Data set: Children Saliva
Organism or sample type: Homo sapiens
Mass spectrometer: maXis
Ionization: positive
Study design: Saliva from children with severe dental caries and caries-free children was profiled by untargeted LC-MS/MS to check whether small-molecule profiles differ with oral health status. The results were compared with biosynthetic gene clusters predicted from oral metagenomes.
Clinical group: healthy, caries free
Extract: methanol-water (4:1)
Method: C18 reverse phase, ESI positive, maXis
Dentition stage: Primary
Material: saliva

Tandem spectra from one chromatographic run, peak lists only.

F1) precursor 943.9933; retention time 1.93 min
943.9825:100 702.8412:11 720.8616:11 506.9202:10 321.2401:8 598.9130:8 602.7856:8 226.9424:8 633.9365:8 228.1284:7 712.9090:7 612.8734:5 837.4875:4 851.3228:2

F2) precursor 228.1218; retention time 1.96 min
228.1182:100 85.0992:24 97.9970:23 166.9540:23 186.9554:23 135.9446:22 123.0785:22 186.9791:19 105.9329:13 184.9693:12

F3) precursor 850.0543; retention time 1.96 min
807.9916:100 808.9940:38 850.0510:36 410.4835:35 675.9868:31 808.8643:27 812.9659:26 593.0869:23 809.9612:22 590.9355:22 248.9193:21 440.9732:21 752.7032:19 227.9841:18 228.1203:18 300.0426:17 584.9582:17 501.0745:17

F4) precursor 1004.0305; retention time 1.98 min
944.0019:100 945.0294:31 945.0015:26 747.3221:20 758.2172:16 596.8478:15 798.0580:14 757.5100:14 513.7494:13 834.8687:11 687.9860:11 946.0156:11 526.9112:10 936.4705:10 922.9916:8 985.0005:8 766.5389:7 435.9556:5

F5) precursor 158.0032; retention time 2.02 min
116.9751:100 158.0023:75 125.0037:49 130.0046:25 115.9618:23 106.9928:21 146.9662:20

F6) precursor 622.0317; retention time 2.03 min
622.0285:100 227.9283:11 394.9722:8 211.8942:5 349.9711:5 210.1034:5 393.9725:5 290.9258:4 300.9695:4 186.9641:4 204.9735:4 601.4864:4 334.9287:4 229.9160:4 351.9541:3 289.9382:3 559.0231:3 288.9354:3

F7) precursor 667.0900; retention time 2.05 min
622.0280:100 476.0027:12 352.7874:11 623.0342:11 480.8368:10 579.4911:10 548.6573:9 331.9399:9 374.9411:9 430.9835:8 461.1352:8 490.8226:7 281.0395:7 247.9342:7 651.2975:7 478.9915:6 480.9866:6 623.9995:6

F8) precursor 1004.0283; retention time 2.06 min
943.9971:100 944.9919:32 944.2030:21 209.1399:21 468.8135:20 642.0146:15 256.1216:14 262.1029:11 171.0982:11 943.9306:11 956.6563:10 616.6696:9 901.0146:9 485.7559:8 302.0431:7 730.0117:4

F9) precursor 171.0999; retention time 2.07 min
171.0990:100 148.0192:14 130.0103:11 130.9664:9 150.1838:2

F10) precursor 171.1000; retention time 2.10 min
171.0970:100 131.0746:10 130.0289:10 125.9848:7 162.9726:7

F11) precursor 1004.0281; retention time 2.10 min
944.0134:100 944.9824:32 226.1055:30 228.1275:25 648.4148:20 985.0470:15 944.1041:14 791.8095:14 854.5337:14 672.5785:11 838.8295:11 886.7004:11 811.6697:9 724.6003:8 946.9811:8 776.3123:5

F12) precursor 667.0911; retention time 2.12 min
622.0302:100 623.0305:22 393.9724:18 394.9706:15 413.9973:12 310.9903:12 582.5507:12 290.8834:11 641.0734:10 520.7491:9 357.1454:9 350.9425:8 537.9879:8 621.9535:7 352.9416:7 467.0579:6 434.8753:5 561.8229:5

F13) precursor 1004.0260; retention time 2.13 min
943.9955:100 84.0854:25 944.9863:24 332.8392:20 553.0821:19 454.1061:16 408.8536:16 944.1060:16 958.0250:15 423.8961:14 726.0751:14 419.9901:13 844.8843:13 832.9568:12 618.9523:12 881.6867:12 840.6448:11 945.0317:11

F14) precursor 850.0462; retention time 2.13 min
807.9997:100 850.0349:42 538.6842:23 543.9700:23 655.9614:21 687.6539:19 391.9561:18 663.6891:18 487.8753:17 543.9073:16 662.9274:16 537.8005:15 583.9515:15 523.9091:14 474.1160:13 439.9810:11 733.7091:11 228.1139:10

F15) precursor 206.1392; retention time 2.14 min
206.1367:100 171.1252:12 128.9521:11 186.9551:9 195.9130:9

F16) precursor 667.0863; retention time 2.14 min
622.0317:100 413.9917:24 623.0248:19 477.9645:17 152.9832:15 383.2650:14 480.5037:13 468.8503:13 347.9691:13 331.9595:12 542.8881:10 248.9107:9 558.0109:8 351.9404:8 624.0298:7 431.9922:7 476.0031:6 590.9202:6

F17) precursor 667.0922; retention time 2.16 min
622.0298:100 623.0398:20 247.9269:10 420.9338:9 182.9737:9 342.7869:9 333.1965:8 291.0074:8 351.9620:7 289.9356:6 333.9776:6 393.9603:5 539.9994:4

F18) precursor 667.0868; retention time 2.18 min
622.0244:100 623.0266:24 393.9636:13 331.9513:11 310.9975:10 435.9878:9 371.9728:8 475.9937:8 398.0180:8 290.0224:7 411.9803:7 622.1079:7 477.9941:6 515.1116:6 528.7170:6 455.9945:5 370.9531:5 524.0989:4

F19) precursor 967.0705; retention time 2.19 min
922.0114:100 923.0078:16 789.9908:13

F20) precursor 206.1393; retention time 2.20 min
206.1362:100 188.1269:28 186.9824:19 76.0757:13 171.9535:12 165.9252:11 163.0986:5

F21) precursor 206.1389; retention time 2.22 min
206.1403:100 188.1265:27 145.9275:14 156.9568:13 85.0645:9 95.0866:9 163.9394:7 113.9870:7 186.9431:6

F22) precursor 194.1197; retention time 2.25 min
167.0681:100

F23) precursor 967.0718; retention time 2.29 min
922.0085:100 923.0112:19 677.9762:10 789.9875:10

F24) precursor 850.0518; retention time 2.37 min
807.9970:100 850.0598:59 157.1005:47 810.0103:34 597.6768:34 675.9787:29 433.9456:28 543.9567:27 403.9777:25 369.2048:25 731.9315:25 301.1335:24 808.1007:24 776.4096:22 309.2116:22 431.9473:22 471.9747:22 647.8428:21

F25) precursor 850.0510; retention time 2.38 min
807.9901:100 850.0476:86 226.1296:33 256.1095:31 317.9060:29 266.1134:25 173.9948:23 283.1794:23 457.7004:21 808.0444:21 804.8913:21 574.3447:21 675.9781:20 237.9460:19 552.9244:19 485.9302:18 655.9510:17 564.9548:16

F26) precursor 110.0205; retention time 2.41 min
98.5127:100 82.9948:16 86.9886:9

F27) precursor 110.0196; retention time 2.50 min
110.0163:100 90.0085:99 99.0126:89

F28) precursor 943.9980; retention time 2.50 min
943.9852:100 370.3686:15 565.9686:12 784.7459:11 301.0593:11 801.2667:11 684.8829:10 480.9700:9 323.1605:9 826.8196:9 701.8497:8 709.5397:8 516.7365:7 428.9128:7 684.4003:7 670.8683:5 806.5942:5 497.8183:5

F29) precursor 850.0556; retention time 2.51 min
808.0029:100 850.0574:35 129.1007:25 228.1221:23 675.9962:20 808.8858:20 753.7335:19 770.6915:17 563.9973:16 550.9203:13 671.2271:13 258.1305:11 668.6820:11 808.9908:9 654.0663:9 808.0880:8 807.9359:7 808.4612:6

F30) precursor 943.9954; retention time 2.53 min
943.9833:100 918.8913:36 130.1015:29 889.4725:28 644.0322:27 228.1204:20 488.8083:15 607.8410:15 683.4434:10 740.7885:9 238.1027:7
